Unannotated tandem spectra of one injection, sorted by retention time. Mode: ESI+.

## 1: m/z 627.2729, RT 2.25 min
strong (>30%): 627.272
medium (5-30%): 59.062 507.212 433.367 391.025 567.028 371.207
weak (<5%): 433.382 238.986

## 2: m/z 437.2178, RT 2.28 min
strong (>30%): 377.197
medium (5-30%): 395.203 395.229 295.190 313.205 59.064

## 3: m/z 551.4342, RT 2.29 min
strong (>30%): 295.194 551.431 313.204
medium (5-30%): 331.213 491.230 431.225
weak (<5%): 533.263 533.371 449.110 195.033 252.982 491.183 59.064

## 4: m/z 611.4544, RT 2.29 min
strong (>30%): 295.194 551.433 313.206
medium (5-30%): 611.455 569.440 355.218 373.228 331.211
weak (<5%): 491.226 294.255 426.328 296.296 356.071 355.065 355.265 473.324

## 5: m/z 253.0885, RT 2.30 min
strong (>30%): 195.036 116.968 59.063
medium (5-30%): 253.088 134.977
weak (<5%): 88.939 152.987 114.952

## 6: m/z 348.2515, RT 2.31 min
strong (>30%): 348.248
medium (5-30%): 331.282 113.060 331.193
weak (<5%): 331.233 119.087 113.913 98.985 136.063

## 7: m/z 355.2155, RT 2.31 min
strong (>30%): 295.193 313.204
medium (5-30%): 355.216
weak (<5%): 331.211 98.977

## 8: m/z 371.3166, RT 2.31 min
strong (>30%): 195.034 310.997 116.968 371.312 59.062 329.005 353.040
medium (5-30%): 331.179 313.159 336.305 232.984 152.019 170.990 159.010 292.994 185.995 330.183 330.197

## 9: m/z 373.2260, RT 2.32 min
strong (>30%): 295.195 313.202
medium (5-30%): 355.214 271.939
weak (<5%): 98.975 373.229 356.193 295.222 333.171 313.225 116.969

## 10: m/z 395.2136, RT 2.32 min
strong (>30%): 201.045 313.169 219.054
medium (5-30%): 354.200 140.990 156.978 167.038 59.066 354.229 98.939 213.045
weak (<5%): 331.195 295.193 124.988 173.014 377.194 313.194 185.006

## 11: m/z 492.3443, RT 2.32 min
strong (>30%): 492.343 475.295
medium (5-30%): 363.169 419.232 307.108 251.047
weak (<5%): 433.284 433.264 163.014 125.002 86.098 411.098 161.094 369.019 475.336 195.042 429.087 57.071

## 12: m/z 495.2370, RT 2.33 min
strong (>30%): 238.995 435.246
medium (5-30%): 217.017 453.225 301.075 239.026
weak (<5%): 333.030

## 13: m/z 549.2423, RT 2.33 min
strong (>30%): 489.219 532.269
medium (5-30%): 507.237 232.981 489.199 250.993 292.999 119.085 355.278 353.025 507.276 250.985 431.085 311.014 293.019
weak (<5%): 471.124 307.113 431.064

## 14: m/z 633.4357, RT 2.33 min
strong (>30%): 573.412
medium (5-30%): 453.187 591.422 377.193 591.438 633.429 573.218 395.211 616.266
weak (<5%): 575.420 377.204 573.263

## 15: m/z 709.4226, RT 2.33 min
strong (>30%): 649.406
medium (5-30%): 649.151 649.376 649.257
weak (<5%): 471.189

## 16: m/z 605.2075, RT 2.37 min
strong (>30%): 605.208 217.017 411.046
medium (5-30%): 59.063

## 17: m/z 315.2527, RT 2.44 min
strong (>30%): 297.273 227.045 255.224 219.207 58.070 255.074 255.237 203.124 298.295
medium (5-30%): 86.098 256.263 139.111 237.222 59.063 163.165 163.150 129.050 57.072

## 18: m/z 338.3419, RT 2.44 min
strong (>30%): 338.338 59.062 195.029
medium (5-30%): 321.204 280.104 121.101 116.981 321.314 101.059 215.956 158.008 321.163
weak (<5%): 116.967 71.086

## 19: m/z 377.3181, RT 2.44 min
strong (>30%): 256.965 377.316
medium (5-30%): 274.978 123.117 316.982 340.770 98.974 81.071
weak (<5%): 317.026 256.151 374.936 316.898 257.090 334.988 317.008 292.991

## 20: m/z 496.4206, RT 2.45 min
strong (>30%): 496.416 283.174
medium (5-30%): 479.390 177.115 133.084 89.061 184.081
weak (<5%): 265.163 195.032 221.142 479.415 297.152 217.010 104.109

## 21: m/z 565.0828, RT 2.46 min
strong (>30%): 371.054
medium (5-30%): 195.035 329.004
weak (<5%): 310.994 295.009 353.049 469.035 565.087 268.943 116.971 134.979 521.176 159.010 268.954

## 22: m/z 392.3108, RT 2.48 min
strong (>30%): 336.326 392.307 319.298
medium (5-30%): 149.024 289.948 354.328 123.118 355.339 271.946 321.302 301.283 271.932 67.058 150.025 254.264 55.054 193.189 338.326

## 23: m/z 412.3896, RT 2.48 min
strong (>30%): 376.318 412.386
medium (5-30%): 59.063 218.018 217.022
weak (<5%): 376.350 311.304

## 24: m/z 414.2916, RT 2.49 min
strong (>30%): 376.320 414.290
medium (5-30%): 354.235 293.006 294.001 378.316 232.986 59.063 311.024 353.944 294.029 233.995
weak (<5%): 271.160 312.021 148.890 376.344 294.202 233.981

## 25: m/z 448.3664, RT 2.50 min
strong (>30%): 448.365 59.063
medium (5-30%): 196.041 195.036 372.060 253.091 254.087
weak (<5%): 388.235 430.067 413.297 377.328 117.973 153.989 116.968 60.069

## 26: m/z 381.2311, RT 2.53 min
strong (>30%): 321.210 339.219
medium (5-30%): 172.943 260.956 321.236 260.983 195.034 214.956 364.243 278.928 321.049 258.908 320.992
weak (<5%): 200.974 190.955 214.991 218.981 261.029

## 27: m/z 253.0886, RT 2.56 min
strong (>30%): 195.036 116.968 59.063
medium (5-30%): 253.091 134.979
weak (<5%): 152.989 114.953 88.938 236.170

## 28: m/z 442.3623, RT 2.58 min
strong (>30%): 322.209 442.365 59.063 321.213 425.303 340.223
medium (5-30%): 382.228 407.250
weak (<5%): 57.073

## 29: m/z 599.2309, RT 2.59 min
strong (>30%): 557.189
medium (5-30%): 557.166 479.136 226.987 599.228 439.106 361.062 395.244 119.084 555.373
weak (<5%): 494.897 432.888 401.155 368.843 459.204 493.164 405.000 91.050

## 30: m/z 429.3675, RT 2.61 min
strong (>30%): 59.062 429.368 295.195 313.205 369.238
medium (5-30%): 371.046 371.061 309.210 306.954 283.024 281.010 195.036 306.935
weak (<5%): 383.332 309.243

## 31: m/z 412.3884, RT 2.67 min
strong (>30%): 412.389 59.063
medium (5-30%): 352.040 293.000
weak (<5%): 217.017 232.983 218.018 352.322 250.997 294.007 395.266 149.024 395.288 395.308 371.164 356.192 310.977 100.113

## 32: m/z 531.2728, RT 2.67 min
strong (>30%): 531.269 119.085 397.201
medium (5-30%): 411.183 133.067 263.125 237.080
weak (<5%): 410.968 337.279 320.963 111.048 59.066 390.968 195.030

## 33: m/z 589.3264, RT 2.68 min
strong (>30%): 589.321
medium (5-30%): 59.062 395.070 201.052 485.246 468.915 469.162 438.893
weak (<5%): 484.952 485.168 466.930

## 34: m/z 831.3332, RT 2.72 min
strong (>30%): 831.330 195.035
medium (5-30%): 116.968
weak (<5%): 134.978 813.048 709.106 619.004 769.140 336.326 195.061 771.143

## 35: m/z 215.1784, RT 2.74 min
strong (>30%): 113.950 215.181 154.978 131.960
medium (5-30%): 159.122 173.975 69.961 172.988 196.916 71.940 135.112 143.082 145.102 128.063 173.129 154.932 172.936 59.064

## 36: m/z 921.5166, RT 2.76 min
strong (>30%): 904.373
medium (5-30%): 786.296 285.224 161.094
weak (<5%): 686.548 285.203 785.311

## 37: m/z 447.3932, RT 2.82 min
strong (>30%): 447.395
medium (5-30%): 374.303 195.036 253.088
weak (<5%): 308.257 123.115 59.064 116.966 389.063 371.049 342.960 430.309 387.018 328.300 282.961 430.387 385.056 346.313

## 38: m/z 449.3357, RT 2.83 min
strong (>30%): 59.062 376.319
medium (5-30%): 195.037 404.967 375.312 116.964 329.033 327.004 256.891 222.941 360.960 238.955 274.970 236.980 391.103 376.338 322.951 307.056

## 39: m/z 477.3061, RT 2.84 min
strong (>30%): 477.306 59.063
medium (5-30%): 195.035 404.350 416.978 416.969
weak (<5%): 295.191 284.921 417.152 414.985 338.315 336.960 330.925 134.974 258.889 252.905 232.957 326.972

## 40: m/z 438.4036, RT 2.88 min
strong (>30%): 239.149 421.351
medium (5-30%): 133.085 89.060 403.328 195.032 59.063 403.249 149.023 256.961
weak (<5%): 195.116 421.271 177.111 274.970 257.969 123.120 385.311 157.012

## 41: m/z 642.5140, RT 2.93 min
strong (>30%): 642.507
medium (5-30%): 625.491 448.395 448.377
weak (<5%): 256.265 89.061 133.091 59.060 531.064 448.414

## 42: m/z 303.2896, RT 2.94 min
strong (>30%): 138.967 180.974
medium (5-30%): 199.035 227.173 59.064 258.912 154.914 286.214 57.074 220.967 199.063 222.893 218.021 198.989 176.872 199.023 107.076 222.789

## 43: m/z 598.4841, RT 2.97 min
strong (>30%): 598.488 581.462
medium (5-30%): 133.085 89.058
weak (<5%): 375.199 299.295 325.220 596.534 581.425 177.110 451.355 371.229 327.196 281.145 581.370 255.268 537.427 431.254

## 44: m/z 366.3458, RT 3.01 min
strong (>30%): 59.063 366.343 349.292
medium (5-30%): 149.023 332.268 195.036 195.128 331.267 306.013 279.091 149.055
weak (<5%): 349.193 81.075 133.087 349.243 304.127 89.059 349.218

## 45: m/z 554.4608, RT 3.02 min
strong (>30%): 371.100 355.068
medium (5-30%): 554.459 223.063 281.050 266.998 537.431 537.143 207.032 297.081
weak (<5%): 285.009 519.134 299.062 225.042 341.016 445.120 429.085 268.978

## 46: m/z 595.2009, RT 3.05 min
strong (>30%): 595.197 59.063
medium (5-30%): 446.942 401.194 428.881 516.907 472.906 414.949 400.834
weak (<5%): 551.287 304.941 532.917 470.881 256.963 490.936 488.869 430.958 410.825

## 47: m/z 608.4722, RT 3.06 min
strong (>30%): 608.467 309.278
medium (5-30%): 591.460 548.295
weak (<5%): 591.334 455.375 591.413 411.356 133.087 441.345 71.087 467.377 414.266 413.270 315.170

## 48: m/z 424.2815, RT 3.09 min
strong (>30%): 424.281 239.149 407.332
medium (5-30%): 237.144 266.154 177.108 133.088 167.031 407.246 89.059 261.146 149.026 230.251 195.033
weak (<5%): 406.347 96.995 323.119

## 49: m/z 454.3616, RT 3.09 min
strong (>30%): 149.023 69.046 413.259 437.355
medium (5-30%): 239.146 391.932 259.066 141.089 305.885 454.368 339.299 195.032 393.949 125.094 121.028 69.056 413.281 351.940

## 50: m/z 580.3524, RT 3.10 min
strong (>30%): 195.036
medium (5-30%): 116.968 580.355 431.928
weak (<5%): 134.977 363.283

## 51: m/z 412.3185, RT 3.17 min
strong (>30%): 275.257 218.021 217.017 412.323
medium (5-30%): 395.287 352.313 107.070 89.061 377.339 352.049 292.999 250.997 330.238 232.981
weak (<5%): 149.023 311.008 395.217 71.088

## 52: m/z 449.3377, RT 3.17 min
strong (>30%): 367.282 389.264
medium (5-30%): 59.063 104.993 195.034 407.267 197.043 116.976
weak (<5%): 196.041 255.090 432.304 200.173 367.316 255.000 255.190 414.338 389.341 318.988

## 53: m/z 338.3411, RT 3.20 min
strong (>30%): 338.337 336.190
medium (5-30%): 280.100 321.181 69.071 109.105 123.124 59.068 138.030 334.169
weak (<5%): 57.074

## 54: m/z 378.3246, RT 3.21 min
strong (>30%): 378.324
medium (5-30%): 123.117
weak (<5%): 361.324 81.072 341.780 314.209 343.304 279.096 341.795 59.065 57.073 95.089 81.082 69.072

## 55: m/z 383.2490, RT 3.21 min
strong (>30%): 323.225 341.236
medium (5-30%): 383.251
weak (<5%): 325.279 359.249 322.195 309.207

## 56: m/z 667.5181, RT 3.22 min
strong (>30%): 667.515 323.223 607.494
medium (5-30%): 341.235 309.210 401.261 383.242
weak (<5%): 327.222 323.253 625.495 625.516 383.263 345.238 473.299

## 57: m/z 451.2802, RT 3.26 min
strong (>30%): 451.281 59.063 330.929
medium (5-30%): 389.263 217.020

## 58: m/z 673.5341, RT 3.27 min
strong (>30%): 329.242 673.532
medium (5-30%): 367.280
weak (<5%): 389.267 631.294 613.255 389.246 631.502 613.484 315.221

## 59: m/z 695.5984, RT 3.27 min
strong (>30%): 351.308 695.597
medium (5-30%): 411.045 217.016 635.484
weak (<5%): 350.312 217.031 329.251 350.295

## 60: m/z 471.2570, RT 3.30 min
strong (>30%): 471.253
medium (5-30%): 217.017 195.036 413.272 329.235 411.241
weak (<5%): 266.872 429.048 370.199 232.988

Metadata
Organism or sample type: Mus musculus
Sample: genotype: db/m control; material: Retina; health: control; method: positive ion mode
Dataset: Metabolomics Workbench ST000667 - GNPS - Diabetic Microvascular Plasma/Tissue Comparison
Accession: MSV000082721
